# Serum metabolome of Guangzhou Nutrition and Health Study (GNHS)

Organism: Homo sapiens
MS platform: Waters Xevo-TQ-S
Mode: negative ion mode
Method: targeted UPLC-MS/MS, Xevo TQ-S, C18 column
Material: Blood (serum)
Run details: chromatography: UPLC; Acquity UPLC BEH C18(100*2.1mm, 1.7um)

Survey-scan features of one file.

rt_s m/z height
357 417.000 1.1e5
359 387.000 4.0e6
367 387.000 2.9e4
373 429.000 6.2e3
